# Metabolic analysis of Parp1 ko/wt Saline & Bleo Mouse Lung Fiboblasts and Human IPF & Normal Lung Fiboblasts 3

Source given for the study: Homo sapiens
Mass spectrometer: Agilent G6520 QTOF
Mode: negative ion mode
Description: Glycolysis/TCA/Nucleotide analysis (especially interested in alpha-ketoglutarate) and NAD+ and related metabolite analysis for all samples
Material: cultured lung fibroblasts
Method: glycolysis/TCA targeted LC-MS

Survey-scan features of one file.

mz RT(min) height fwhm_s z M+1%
603.959 8.80 1.0e3 15 - -
481.963 8.80 1.0e3 4 - -
1062.022 8.80 1.0e3 6 - -
183.005 8.80 9.7e2 23 - -
303.234 8.80 9.4e2 8 - -
734.497 8.80 9.4e2 21 - -
387.008 8.80 9.2e2 8 - -
469.941 8.80 8.6e2 6 - -
960.999 8.80 7.2e2 6 - -
989.018 8.80 6.8e2 15 - -
236.093 8.81 1.6e3 14 - -
387.189 8.81 1.1e3 9 - -
143.070 8.81 9.2e2 30 - -
223.020 8.81 8.8e2 33 - -
514.282 8.81 6.3e2 12 - -
181.006 8.81 6.1e2 15 - -
176.988 8.83 9.0e2 29 - -
345.086 8.85 1.1e3 32 - -
208.070 8.85 1.1e3 52 - -
199.170 8.85 8.5e2 15 - -
826.555 8.85 7.1e2 16 - -
269.244 8.86 8.8e2 29 - -
236.090 8.88 1.5e3 8 - -
135.033 8.88 1.3e3 20 - -
323.106 8.88 9.9e2 22 - -
802.560 8.88 6.5e2 36 1 59
202.108 8.90 1.5e3 6 - -
325.019 8.90 1.2e3 18 - -
427.260 8.90 1.1e3 9 - -
238.025 8.90 8.7e2 26 - -
391.282 8.91 1.1e3 15 - -
274.052 8.91 8.2e2 26 - -
262.068 8.91 7.2e2 10 - -
423.096 8.91 5.9e2 12 - -
348.147 8.95 1.7e3 11 - -
284.266 8.95 1.4e3 47 - -
253.997 8.95 1.4e3 21 - -
202.106 8.95 1.2e3 13 - -
271.084 8.95 7.0e2 9 - -
265.147 8.95 6.0e2 22 - -
183.002 8.95 5.9e2 9 - -
262.065 8.96 6.8e2 11 - -
108.011 8.98 8.7e2 17 - -
131.077 8.98 7.8e2 27 - -
173.102 8.98 6.6e2 8 - -
303.048 9.00 1.2e3 30 - -
215.030 9.00 1.2e3 6 - -
339.030 9.01 1.3e3 18 - -
182.071 9.01 9.5e2 17 - -
117.054 9.03 1.1e3 21 - -
129.089 9.05 1.0e3 18 - -
157.085 9.05 7.9e2 11 - -
982.297 9.05 6.6e2 9 - -
171.099 9.06 8.2e2 7 - -
187.097 9.06 6.1e2 5 - -
179.054 9.06 5.9e2 32 - -
263.056 9.08 7.4e2 7 - -
392.088 9.08 7.4e2 15 - -
154.944 9.08 6.4e2 19 - -
158.082 9.10 1.5e3 24 - -
183.959 9.10 8.4e2 13 - -
98.060 9.10 7.6e2 10 - -
199.166 9.10 6.8e2 7 - -
968.995 9.10 6.7e2 38 - -
255.006 9.10 6.7e2 20 - -
352.120 9.10 6.7e2 42 - -
197.939 9.11 9.1e2 12 - -
215.037 9.13 5.9e2 13 - -
433.969 9.15 9.6e2 11 - -
387.022 9.18 5.9e2 26 - -
253.216 9.20 1.1e3 87 - -
884.004 9.20 6.0e2 76 - -
199.168 9.20 5.9e2 10 - -
253.215 9.21 9.2e2 7 - -
347.008 9.21 6.9e2 25 - -
287.982 9.23 6.7e2 11 - -
543.010 9.25 6.4e2 14 - -
796.022 9.26 7.2e2 8 - -
1005.008 9.26 6.6e2 23 - -
262.070 9.26 6.1e2 6 - -
127.004 9.28 1.2e3 12 - -
773.059 9.30 9.5e2 23 - -
433.974 9.30 6.8e2 8 - -
502.052 9.30 6.3e2 17 - -
249.160 9.31 8.9e2 21 - -
220.064 9.31 7.5e2 16 - -
523.026 9.33 1.1e3 23 - -
305.018 9.33 1.1e3 12 - -
1000.099 9.33 8.8e2 10 - -
856.975 9.33 8.7e2 6 - -
934.027 9.33 8.4e2 22 - -
538.006 9.33 7.5e2 23 - -
157.084 9.33 6.2e2 9 - -
662.020 9.35 1.3e3 21 - -
129.091 9.35 9.8e2 15 - -
912.048 9.36 1.7e3 22 1 32
1037.063 9.36 1.0e3 17 - -
1021.090 9.36 8.7e2 15 - -
898.068 9.36 7.8e2 16 - -
602.149 9.36 7.5e2 17 - -
522.033 9.36 7.3e2 20 - -
539.002 9.38 1.5e3 26 - -
646.045 9.38 1.2e3 23 - -
1001.105 9.38 9.7e2 11 - -
411.991 9.38 6.7e2 24 - -
878.080 9.38 5.9e2 14 - -
1124.120 9.40 1.0e3 13 - -
1126.119 9.40 6.5e2 14 - -
809.013 9.41 1.1e3 23 - -
543.011 9.45 7.0e2 15 - -
1046.005 9.45 6.8e2 29 - -
206.010 9.45 6.4e2 12 - -
897.040 9.45 6.0e2 7 - -
272.006 9.46 1.0e3 12 - -
1039.055 9.46 7.2e2 11 - -
340.992 9.46 6.6e2 7 - -
273.000 9.48 1.4e3 24 - -
417.997 9.50 6.4e2 37 - -
558.986 9.51 1.3e3 31 - -
994.023 9.51 7.2e2 38 - -
173.118 9.51 7.2e2 16 - -
724.490 9.51 6.1e2 8 - -
193.054 9.53 1.4e3 32 - -
941.002 9.53 6.4e2 22 - -
200.055 9.53 6.3e2 9 - -
299.002 9.55 1.0e3 84 - -
305.020 9.55 1.0e3 18 - -
117.055 9.55 7.5e2 15 - -
347.012 9.55 6.8e2 12 - -
241.118 9.55 6.1e2 14 - -
272.999 9.56 1.1e3 8 - -
199.169 9.56 7.6e2 57 - -
715.972 9.56 6.4e2 19 - -
574.964 9.56 6.3e2 18 - -
369.227 9.60 1.3e3 20 - -
183.963 9.60 1.1e3 26 - -
811.535 9.60 6.8e2 7 - -
261.059 9.61 1.5e3 33 - -
265.045 9.61 8.4e2 23 - -
174.089 9.61 8.1e2 12 - -
183.010 9.61 6.8e2 6 - -
187.102 9.63 9.2e2 26 - -
156.991 9.63 6.5e2 7 - -
200.053 9.65 6.6e2 5 - -
134.052 9.65 6.1e2 9 - -
168.016 9.66 8.6e2 16 - -
274.053 9.66 6.2e2 20 - -
142.021 9.68 6.8e2 32 - -
288.978 9.68 6.6e2 6 - -
709.943 9.68 5.9e2 33 - -
118.149 9.70 7.8e2 30 - -
183.007 9.70 7.0e2 7 - -
129.088 9.71 1.1e3 49 - -
167.036 9.71 8.5e2 11 - -
271.080 9.73 7.4e2 10 - -
192.068 9.73 6.6e2 6 - -
273.003 9.73 6.4e2 9 - -
227.201 9.75 1.5e3 70 - -
311.169 9.76 6.6e2 32 - -
984.001 9.78 1.7e3 142 - -
302.074 9.78 1.2e3 24 - -
330.111 9.80 6.7e2 13 - -
174.086 9.81 1.1e3 16 - -
115.040 9.81 6.6e2 27 - -
1008.018 9.83 7.6e2 8 - -
347.009 9.83 6.5e2 21 - -
340.993 9.83 6.2e2 14 - -
131.082 9.85 1.1e3 18 - -
208.071 9.85 1.0e3 16 - -
183.012 9.85 8.0e2 14 - -
285.098 9.86 1.6e3 16 - -
193.053 9.86 1.4e3 40 - -
332.059 9.86 7.0e2 54 - -
116.074 9.86 7.0e2 10 - -
305.021 9.88 9.5e2 10 - -
330.104 9.88 5.9e2 9 - -
167.042 9.90 1.0e3 23 - -
142.017 9.90 7.1e2 8 - -
144.065 9.90 6.0e2 24 - -
116.971 9.91 1.1e3 51 - -
187.105 9.91 7.0e2 17 - -
220.993 9.93 1.6e3 35 - -
284.267 9.93 1.4e3 44 - -
174.089 9.93 9.0e2 8 - -
308.029 9.95 1.2e3 8 - -
171.101 9.95 1.0e3 42 - -
387.035 9.96 1.0e3 14 - -
243.039 9.96 9.4e2 32 - -
171.137 10.00 1.4e3 36 - -
177.041 10.00 6.0e2 13 - -
180.065 10.03 1.2e3 13 - -
958.241 10.03 8.8e2 10 - -
760.513 10.03 6.8e2 25 - -
285.102 10.06 1.4e3 9 - -
116.972 10.06 1.3e3 45 - -
785.977 10.06 8.8e2 5 - -
308.034 10.06 8.6e2 18 - -
941.002 10.06 7.8e2 14 - -
935.967 10.06 7.3e2 7 - -
261.128 10.06 6.5e2 11 - -
203.101 10.08 1.1e3 22 - -
314.119 10.08 7.5e2 16 - -
208.073 10.08 7.5e2 15 - -
357.131 10.10 1.0e3 32 - -
113.021 10.10 7.9e2 5 - -
371.069 10.10 7.2e2 10 - -
365.132 10.11 1.6e3 28 - -
176.989 10.11 6.9e2 25 - -
264.110 10.11 6.6e2 11 - -
176.041 10.13 1.1e3 5 - -
269.245 10.13 7.2e2 15 - -
330.089 10.13 6.0e2 14 - -
174.991 10.16 8.5e2 77 - -
271.086 10.16 6.3e2 10 - -
285.100 10.18 1.6e3 25 - -
319.026 10.18 7.0e2 26 - -
357.927 10.18 5.9e2 8 - -
365.135 10.20 1.7e3 28 1 26
116.071 10.21 9.5e2 27 - -
234.081 10.26 7.4e2 18 - -
136.891 10.28 1.4e3 40 - -
176.044 10.28 1.4e3 10 - -
215.031 10.28 8.7e2 10 - -
181.039 10.28 6.2e2 11 - -
129.090 10.30 8.5e2 41 - -
125.004 10.30 7.3e2 13 - -
234.079 10.31 8.9e2 37 - -
261.132 10.36 9.9e2 20 - -
220.996 10.36 8.7e2 7 - -
208.070 10.36 6.1e2 16 - -
305.019 10.40 1.4e3 26 - -
897.014 10.40 6.1e2 42 - -
281.247 10.41 1.3e3 255 - -
115.039 10.41 9.5e2 31 - -
171.102 10.41 7.7e2 14 - -
181.045 10.43 6.5e2 13 - -
235.178 10.45 6.8e2 20 - -
261.128 10.46 7.8e2 7 - -
253.220 10.48 8.1e2 15 - -
197.807 10.48 6.9e2 17 - -
339.031 10.50 1.0e3 13 - -
339.037 10.51 1.1e3 17 - -
223.032 10.51 9.9e2 15 - -
176.044 10.51 9.4e2 20 - -
253.215 10.51 7.3e2 9 - -
413.114 10.51 7.1e2 12 - -
276.047 10.51 6.7e2 27 - -
264.109 10.53 9.6e2 19 - -
311.168 10.55 7.6e2 22 - -
262.061 10.56 6.8e2 24 - -
325.018 10.58 1.4e3 25 1 35
325.103 10.58 1.2e3 11 - -
316.065 10.58 8.8e2 19 - -
356.989 10.58 6.6e2 10 - -
317.092 10.58 6.2e2 11 - -
245.149 10.60 9.4e2 13 - -
319.039 10.60 7.3e2 10 - -
388.128 10.60 6.4e2 25 - -
129.049 10.60 6.1e2 7 - -
235.040 10.61 1.3e3 17 - -
345.090 10.61 1.2e3 25 - -
232.923 10.61 6.9e2 17 - -
165.035 10.61 6.7e2 12 - -
435.084 10.61 6.0e2 20 - -
470.251 10.63 6.7e2 29 - -
357.928 10.63 6.0e2 12 - -
210.931 10.65 1.1e3 16 - -
1007.987 10.65 9.4e2 16 - -
217.118 10.65 7.5e2 33 - -
329.089 10.65 7.1e2 7 - -
306.091 10.65 6.7e2 7 - -
235.038 10.66 1.4e3 20 - -
258.920 10.66 8.3e2 23 - -
173.089 10.66 7.6e2 24 - -
258.163 10.66 7.0e2 13 - -
856.978 10.70 1.4e3 32 - -
1005.969 10.70 1.3e3 33 1 34
305.020 10.70 1.3e3 5 - -
373.206 10.70 9.5e2 11 - -
217.111 10.70 8.7e2 6 - -
796.018 10.70 8.1e2 9 - -
884.004 10.70 8.1e2 44 - -
414.195 10.70 8.0e2 9 - -
785.979 10.70 7.3e2 9 - -
535.166 10.71 6.8e2 12 1 50
304.944 10.73 1.2e3 8 - -
203.099 10.73 1.0e3 9 - -
214.180 10.73 8.8e2 26 - -
1008.004 10.73 8.2e2 31 1 47
339.042 10.73 6.2e2 9 - -
292.891 10.73 6.0e2 8 - -
160.061 10.75 1.5e3 7 - -
402.966 10.75 1.2e3 8 - -
226.967 10.75 1.1e3 11 - -
323.099 10.75 9.1e2 8 - -
415.078 10.75 8.0e2 15 - -
274.001 10.75 7.6e2 9 - -
994.028 10.75 6.3e2 38 - -
195.032 10.75 6.0e2 11 - -
470.259 10.75 5.9e2 8 - -
308.084 10.76 9.3e2 12 - -
188.088 10.76 8.1e2 13 - -
149.989 10.78 9.5e2 7 - -
376.966 10.80 1.0e3 8 - -
181.030 10.80 9.5e2 7 - -
203.021 10.80 9.1e2 8 - -
329.095 10.80 6.7e2 14 - -
158.080 10.80 6.1e2 23 - -
208.935 10.81 7.3e2 5 - -
222.070 10.83 1.2e3 8 - -
225.081 10.83 6.7e2 13 - -
130.049 10.85 9.2e2 12 - -
269.066 10.85 9.1e2 12 - -
160.841 10.85 6.3e2 18 - -
910.028 10.86 1.5e3 18 - -
429.096 10.86 1.1e3 14 - -
510.318 10.86 9.5e2 17 1 39
1007.984 10.86 7.8e2 5 - -
205.016 10.88 1.8e3 15 - -
287.980 10.88 1.4e3 30 - -
121.029 10.88 7.9e2 12 - -
289.978 10.88 7.5e2 19 - -
405.066 10.88 7.2e2 10 - -
152.994 10.88 6.9e2 17 - -
147.064 10.88 6.5e2 12 - -
288.985 10.90 1.3e3 9 - -
284.267 10.90 8.0e2 15 - -
570.283 10.90 6.0e2 17 - -
289.982 10.91 7.7e2 11 - -
345.085 10.95 6.1e2 6 - -
568.270 10.95 6.1e2 17 1 49
399.186 10.96 1.1e3 13 - -
197.807 10.96 9.9e2 57 - -
263.049 10.96 8.5e2 10 - -
74.024 10.98 1.0e3 18 - -
195.808 10.98 7.2e2 21 - -
269.244 10.98 6.3e2 20 - -
222.076 11.00 1.0e3 7 - -
544.264 11.01 5.9e2 16 - -
121.031 11.03 1.1e3 16 - -
305.025 11.03 9.1e2 12 - -
126.018 11.05 1.2e3 9 - -
116.034 11.05 9.0e2 12 - -
223.019 11.05 6.9e2 9 - -
285.100 11.06 1.5e3 85 - -
522.282 11.06 1.2e3 15 - -
203.020 11.08 8.1e2 12 - -
253.218 11.08 6.4e2 14 - -
935.965 11.11 1.1e3 9 - -
1008.002 11.11 8.2e2 25 - -
261.057 11.13 1.4e3 6 - -
144.027 11.13 8.4e2 9 - -
212.020 11.13 7.1e2 37 - -
303.227 11.13 6.5e2 21 - -
603.958 11.13 6.4e2 17 - -
438.165 11.15 9.2e2 8 - -
321.080 11.15 7.9e2 8 - -
115.075 11.16 1.3e3 91 - -
176.044 11.16 1.1e3 26 - -
195.810 11.16 7.5e2 47 - -
276.057 11.16 7.1e2 13 - -
88.040 11.18 1.3e3 15 - -
130.087 11.18 1.3e3 72 - -
176.986 11.18 8.4e2 21 - -
156.989 11.20 8.6e2 24 - -
174.990 11.20 6.8e2 29 - -
216.086 11.20 6.2e2 20 - -
253.216 11.21 7.6e2 69 - -
192.957 11.21 7.3e2 35 - -
1080.009 11.21 6.9e2 220 - -
203.964 11.23 6.5e2 14 - -
130.084 11.25 1.1e3 35 - -
144.065 11.25 8.2e2 11 - -
129.089 11.26 1.2e3 8 - -
116.070 11.28 1.0e3 30 - -
347.144 11.30 1.4e3 13 - -
279.058 11.30 1.4e3 10 - -
187.991 11.30 1.2e3 13 - -
201.967 11.30 1.2e3 12 - -
284.267 11.30 1.2e3 35 - -
257.075 11.30 9.5e2 11 - -
210.037 11.30 6.6e2 15 - -
121.031 11.31 1.0e3 26 - -
152.994 11.33 8.1e2 15 - -
1007.990 11.33 7.1e2 10 - -
728.993 11.33 6.6e2 20 - -
208.073 11.36 6.7e2 10 - -
156.992 11.38 7.0e2 10 - -
176.047 11.45 1.1e3 44 - -
299.004 11.45 8.5e2 22 - -
261.059 11.48 1.4e3 19 - -
193.052 11.50 1.3e3 50 - -
235.177 11.50 7.8e2 52 - -
152.937 11.50 7.2e2 6 - -
199.166 11.50 6.2e2 18 - -
171.137 11.53 1.2e3 53 - -
227.200 11.56 1.2e3 47 - -
171.101 11.58 1.3e3 61 - -
129.090 11.58 7.9e2 11 - -
208.069 11.60 7.8e2 16 - -
